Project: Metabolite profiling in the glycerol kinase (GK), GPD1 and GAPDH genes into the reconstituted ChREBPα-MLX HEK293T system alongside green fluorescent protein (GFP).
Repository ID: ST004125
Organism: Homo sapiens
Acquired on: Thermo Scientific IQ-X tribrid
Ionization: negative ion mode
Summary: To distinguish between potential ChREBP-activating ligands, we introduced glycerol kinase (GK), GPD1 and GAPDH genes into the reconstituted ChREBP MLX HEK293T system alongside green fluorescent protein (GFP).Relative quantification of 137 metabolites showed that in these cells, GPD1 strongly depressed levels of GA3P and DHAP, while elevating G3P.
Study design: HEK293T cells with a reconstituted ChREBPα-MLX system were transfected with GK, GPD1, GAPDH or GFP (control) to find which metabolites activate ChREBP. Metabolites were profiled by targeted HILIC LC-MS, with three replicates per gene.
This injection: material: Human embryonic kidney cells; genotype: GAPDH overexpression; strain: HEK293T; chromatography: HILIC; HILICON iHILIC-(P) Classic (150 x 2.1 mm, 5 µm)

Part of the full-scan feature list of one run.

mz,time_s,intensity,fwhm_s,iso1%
530.792,909,2.6e4,9,-
596.745,909,2.6e4,8,-
513.777,909,2.5e4,9,-
509.759,909,2.1e4,6,-
570.785,909,1.9e4,9,-
553.769,909,1.6e4,8,-
497.782,909,1.3e4,8,-
504.756,910,1.7e5,8,-
570.727,910,1.5e5,8,-
180.952,910,1.4e5,14,-
302.890,910,1.0e5,12,-
285.875,910,1.0e5,9,-
610.720,910,8.5e4,8,-
304.869,910,7.9e4,11,-
156.952,910,7.2e4,11,-
692.666,910,7.1e4,6,-
626.694,910,5.7e4,8,-
187.934,910,5.2e4,11,-
163.937,910,5.1e4,15,-
200.942,910,5.1e4,12,-
798.630,910,4.7e4,8,-
572.726,910,4.5e4,6,-
814.604,910,4.5e4,5,-
506.754,910,4.4e4,8,-
358.857,910,4.1e4,11,-
269.880,910,4.0e4,9,-
407.814,910,3.9e4,9,-
387.820,910,3.5e4,6,-
612.718,910,3.5e4,6,-
548.745,910,3.4e4,8,-
309.872,910,3.3e4,9,-
904.594,910,3.1e4,6,-
180.932,910,3.1e4,12,-
447.805,910,2.9e4,8,-
300.872,910,2.8e4,9,-
464.821,910,2.5e4,6,-
529.751,910,2.5e4,5,-
628.692,910,2.5e4,6,-
732.658,910,2.4e4,6,-
684.679,910,2.3e4,5,-
288.875,910,2.1e4,9,-
546.766,910,1.9e4,8,-
832.576,910,1.9e4,6,-
287.873,910,1.5e4,9,-
193.921,910,1.3e4,11,-
586.701,912,1.0e5,8,-
520.730,912,9.2e4,8,-
194.908,912,5.5e4,13,-
236.918,912,5.2e4,11,-
341.841,912,4.8e4,9,-
708.639,912,4.2e4,6,-
456.776,912,4.1e4,8,-
588.700,912,3.7e4,6,-
219.903,912,3.5e4,11,-
158.970,912,3.4e4,14,-
522.728,912,3.4e4,8,-
642.668,912,3.2e4,8,-
564.719,912,3.0e4,8,-
423.787,912,2.8e4,8,-
830.578,912,2.7e4,6,-
463.779,912,2.6e4,6,-
141.955,912,2.4e4,19,-
391.818,912,2.1e4,8,-
846.552,912,1.9e4,6,-
442.781,912,1.9e4,9,-
325.846,912,1.9e4,8,-
166.936,912,1.9e4,14,-
710.638,912,1.9e4,6,-
480.794,912,1.8e4,8,-
644.666,912,1.6e4,6,-
700.653,912,1.6e4,6,-
562.740,912,1.5e4,6,-
545.725,912,1.4e4,8,-
686.657,912,1.3e4,6,-
203.908,912,1.3e4,9,-
398.791,913,2.2e5,9,-
480.737,913,1.5e5,9,-
320.843,913,1.2e5,11,-
602.675,913,7.1e4,9,-
400.790,913,6.7e4,9,-
301.849,913,5.6e4,11,-
536.704,913,5.3e4,9,-
482.735,913,5.0e4,9,-
318.864,913,4.9e4,9,-
604.674,913,3.0e4,9,-
724.613,913,3.0e4,8,-
580.693,913,2.9e4,9,-
322.841,913,2.7e4,11,-
260.905,913,2.5e4,16,-
285.854,913,2.5e4,9,-
538.702,913,2.3e4,9,-
357.815,913,2.1e4,11,-
374.830,913,2.0e4,9,-
658.642,913,1.5e4,6,-
862.526,913,1.4e4,5,-
472.750,913,1.3e4,6,-
298.861,913,1.3e4,11,-
566.718,913,1.3e4,8,-
303.847,913,1.3e4,8,-
414.765,915,1.1e5,9,-
